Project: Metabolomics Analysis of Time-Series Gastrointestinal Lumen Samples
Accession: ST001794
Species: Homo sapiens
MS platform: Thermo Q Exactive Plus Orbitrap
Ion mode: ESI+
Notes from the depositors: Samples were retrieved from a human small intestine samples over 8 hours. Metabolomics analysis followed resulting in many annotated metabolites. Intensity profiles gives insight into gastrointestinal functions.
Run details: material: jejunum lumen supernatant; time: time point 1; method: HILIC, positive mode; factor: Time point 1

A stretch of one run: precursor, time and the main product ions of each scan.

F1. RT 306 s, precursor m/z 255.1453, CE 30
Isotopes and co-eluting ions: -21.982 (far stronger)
mz,intensity
139.0673,100

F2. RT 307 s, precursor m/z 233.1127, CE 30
mz,intensity
117.0853,100

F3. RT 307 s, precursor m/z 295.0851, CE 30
mz,intensity
179.0088,4
197.0179,100
200.2310,1
277.0828,3
295.0854,94

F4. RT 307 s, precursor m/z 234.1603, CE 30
mz,intensity
117.0853,100
118.0894,70

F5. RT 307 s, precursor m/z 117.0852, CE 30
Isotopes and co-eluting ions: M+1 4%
mz,intensity
54.9472,1
75.0633,1
89.0903,11
107.1010,1
117.0853,100

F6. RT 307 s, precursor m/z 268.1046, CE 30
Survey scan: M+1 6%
mz,intensity
136.0622,100
268.1049,24

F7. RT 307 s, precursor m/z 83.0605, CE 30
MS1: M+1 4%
mz,intensity
56.0499,2
83.0606,100

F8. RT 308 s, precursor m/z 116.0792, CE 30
mz,intensity
72.0808,7
74.0966,98
88.0842,7
116.0790,100

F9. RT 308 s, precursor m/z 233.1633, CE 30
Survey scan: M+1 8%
mz,intensity
117.0853,100

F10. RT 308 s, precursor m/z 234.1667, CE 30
mz,intensity
53.0662,2
117.0853,100
118.0892,72

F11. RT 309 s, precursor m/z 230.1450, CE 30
mz,intensity
114.0665,64
117.0853,69
124.0876,2
149.0811,2
189.1151,2
214.9228,2
230.1411,100

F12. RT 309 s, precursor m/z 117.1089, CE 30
mz,intensity
75.0635,14
89.0903,100
107.1008,13

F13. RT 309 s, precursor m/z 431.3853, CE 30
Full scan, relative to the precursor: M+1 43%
mz,intensity
69.0699,68
85.0287,80
95.0860,100
111.1154,69
116.9391,61
147.9010,75
228.1970,76

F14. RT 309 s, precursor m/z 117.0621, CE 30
mz,intensity
75.0634,14
89.0903,100
107.1009,14

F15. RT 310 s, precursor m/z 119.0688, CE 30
mz,intensity
91.0546,27
95.0497,7
96.0527,38
102.8560,5
119.0690,100

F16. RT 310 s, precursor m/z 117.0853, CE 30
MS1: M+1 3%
mz,intensity
75.0635,1
89.0902,10
107.1010,1
117.0853,100

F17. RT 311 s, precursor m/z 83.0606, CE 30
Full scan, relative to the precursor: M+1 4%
mz,intensity
56.0499,2
83.0606,100

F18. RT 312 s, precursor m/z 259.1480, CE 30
mz,intensity
69.4970,17
69.8190,21
80.5150,18
99.6776,20
120.3480,19
166.9189,18
170.4778,22
197.5979,100
198.8262,17

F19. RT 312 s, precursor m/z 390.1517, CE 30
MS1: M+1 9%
mz,intensity
65.9364,10
82.0557,10
87.9028,9
137.0233,41
205.0508,44
266.0656,74
267.0520,69
284.0773,22
327.0828,100
335.0576,10
355.4060,11

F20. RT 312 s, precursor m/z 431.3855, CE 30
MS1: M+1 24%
mz,intensity
76.9000,63
81.0697,100
95.0856,93
307.3735,85

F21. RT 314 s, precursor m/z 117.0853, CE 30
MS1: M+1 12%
mz,intensity
75.0631,1
89.0904,10
107.1008,3
117.0853,100

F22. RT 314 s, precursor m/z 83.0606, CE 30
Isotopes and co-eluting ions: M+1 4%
mz,intensity
56.0500,2
83.0606,100

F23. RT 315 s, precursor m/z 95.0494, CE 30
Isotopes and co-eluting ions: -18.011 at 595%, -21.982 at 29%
mz,intensity
67.0546,20
95.0495,100

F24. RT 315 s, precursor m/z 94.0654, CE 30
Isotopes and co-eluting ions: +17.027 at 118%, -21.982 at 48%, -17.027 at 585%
mz,intensity
84.8941,1
94.0654,100

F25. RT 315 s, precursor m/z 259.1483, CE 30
mz,intensity
172.9525,83
231.1302,84
238.9683,100

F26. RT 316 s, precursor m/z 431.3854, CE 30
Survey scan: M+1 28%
mz,intensity
81.0700,100
95.0857,91
228.1941,65
278.0861,61

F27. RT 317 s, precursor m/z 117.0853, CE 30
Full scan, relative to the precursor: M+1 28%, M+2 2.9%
mz,intensity
75.0636,1
86.9346,1
89.0905,10
107.1007,2
117.0853,100

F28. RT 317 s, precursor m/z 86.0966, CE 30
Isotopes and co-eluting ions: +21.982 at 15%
mz,intensity
69.0702,6
86.0966,100

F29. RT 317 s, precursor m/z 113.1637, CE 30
mz,intensity
66.1155,1
69.1375,26
70.0652,2
96.0810,1
113.1638,100

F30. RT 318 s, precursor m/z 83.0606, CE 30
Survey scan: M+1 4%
mz,intensity
56.0499,2
83.0605,100

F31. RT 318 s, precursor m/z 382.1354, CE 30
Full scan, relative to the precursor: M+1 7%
mz,intensity
57.6758,47
73.2886,45
131.4768,45
182.0818,100
324.2487,48

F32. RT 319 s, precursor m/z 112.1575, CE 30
mz,intensity
68.1312,25
69.1375,6
101.8752,1
112.1575,100

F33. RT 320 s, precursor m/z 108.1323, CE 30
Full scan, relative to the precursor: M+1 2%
mz,intensity
58.0655,2
60.0811,13
61.0874,7
108.1323,100

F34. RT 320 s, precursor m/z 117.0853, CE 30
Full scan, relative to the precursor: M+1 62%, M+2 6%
mz,intensity
70.4255,2
72.0443,2
81.5841,2
86.4470,2
89.0903,8
117.0853,100

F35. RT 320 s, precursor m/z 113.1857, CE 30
mz,intensity
69.1375,100

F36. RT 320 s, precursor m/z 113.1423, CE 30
mz,intensity
78.0230,10
113.1447,100

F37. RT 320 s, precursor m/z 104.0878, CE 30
mz,intensity
58.0655,8
59.0733,3
60.0811,100

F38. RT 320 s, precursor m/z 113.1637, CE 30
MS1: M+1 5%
mz,intensity
66.1156,1
69.1375,25
113.1637,100

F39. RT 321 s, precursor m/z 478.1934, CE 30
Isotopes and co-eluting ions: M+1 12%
mz,intensity
81.0338,31
109.0284,100
235.0605,91
478.1905,90

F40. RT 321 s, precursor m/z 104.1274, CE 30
mz,intensity
58.0655,9
59.0733,2
60.0811,100

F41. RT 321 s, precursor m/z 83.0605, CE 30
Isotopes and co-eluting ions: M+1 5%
mz,intensity
56.0499,2
83.0606,100

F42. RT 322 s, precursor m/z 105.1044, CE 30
mz,intensity
58.0656,5
59.0688,9
60.0811,64
61.0845,100

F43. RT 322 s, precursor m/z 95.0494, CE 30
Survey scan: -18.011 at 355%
mz,intensity
67.0545,14
95.0493,100

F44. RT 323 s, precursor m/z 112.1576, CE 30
mz,intensity
68.1312,25
69.1375,3
70.7825,1
73.3270,1
79.3703,1
81.7144,2
112.1575,100

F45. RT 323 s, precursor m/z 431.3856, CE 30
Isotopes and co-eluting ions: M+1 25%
mz,intensity
95.0858,100
97.9499,61
149.9292,62
151.1470,57

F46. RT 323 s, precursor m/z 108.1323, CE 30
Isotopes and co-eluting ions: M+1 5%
mz,intensity
58.0655,1
60.0811,12
61.0873,6
108.1323,100

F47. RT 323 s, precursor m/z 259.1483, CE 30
mz,intensity
52.7706,91
62.0821,95
84.4073,98
91.1119,100
135.3382,94
257.5567,100

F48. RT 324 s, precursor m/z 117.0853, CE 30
mz,intensity
75.0555,4
77.9232,3
89.0904,5
117.0853,100

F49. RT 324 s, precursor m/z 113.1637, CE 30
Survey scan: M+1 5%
mz,intensity
53.9483,1
65.0016,1
66.1155,1
69.1375,26
113.1637,100

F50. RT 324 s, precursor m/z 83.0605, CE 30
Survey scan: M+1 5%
mz,intensity
56.0499,2
83.0605,100

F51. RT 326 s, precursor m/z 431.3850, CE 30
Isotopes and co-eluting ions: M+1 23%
mz,intensity
65.9355,92
69.0710,77
93.0699,100
288.2797,88
301.9903,83
386.2114,84

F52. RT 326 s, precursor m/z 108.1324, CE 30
mz,intensity
60.0811,10
61.0874,8
108.1323,100

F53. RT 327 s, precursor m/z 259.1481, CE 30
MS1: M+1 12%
mz,intensity
57.5638,88
146.1065,100
201.7306,82
204.2789,95
230.1643,87

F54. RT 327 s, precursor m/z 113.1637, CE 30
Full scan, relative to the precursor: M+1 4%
mz,intensity
70.0652,48
96.0809,100

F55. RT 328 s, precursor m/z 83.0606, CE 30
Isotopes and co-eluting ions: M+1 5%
mz,intensity
56.0498,2
83.0605,100

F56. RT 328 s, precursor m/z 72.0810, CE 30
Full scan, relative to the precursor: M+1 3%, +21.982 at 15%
mz,intensity
55.0546,2
72.0809,100

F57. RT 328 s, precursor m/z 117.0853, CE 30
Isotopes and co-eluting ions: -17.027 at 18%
mz,intensity
59.0258,4
76.0070,5
117.0853,100

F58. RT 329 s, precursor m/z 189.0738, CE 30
mz,intensity
96.9882,3
117.9107,3
177.9424,3
189.0739,100

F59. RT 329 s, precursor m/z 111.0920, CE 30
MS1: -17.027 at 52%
mz,intensity
70.0654,19
111.0919,100

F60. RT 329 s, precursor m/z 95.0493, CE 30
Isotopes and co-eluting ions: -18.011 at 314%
mz,intensity
67.0544,14
95.0495,100

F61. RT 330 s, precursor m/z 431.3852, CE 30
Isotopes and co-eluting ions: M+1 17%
mz,intensity
74.9788,80
81.0699,99
95.0859,86
178.0662,82
213.9605,79
313.0728,78
389.1049,88
389.2005,100

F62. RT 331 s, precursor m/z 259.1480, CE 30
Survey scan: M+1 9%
mz,intensity
53.3010,79
53.5400,90
65.0009,86
67.3379,100
106.8469,93

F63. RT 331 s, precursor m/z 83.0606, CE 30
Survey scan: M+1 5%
mz,intensity
56.0498,2
83.0605,100
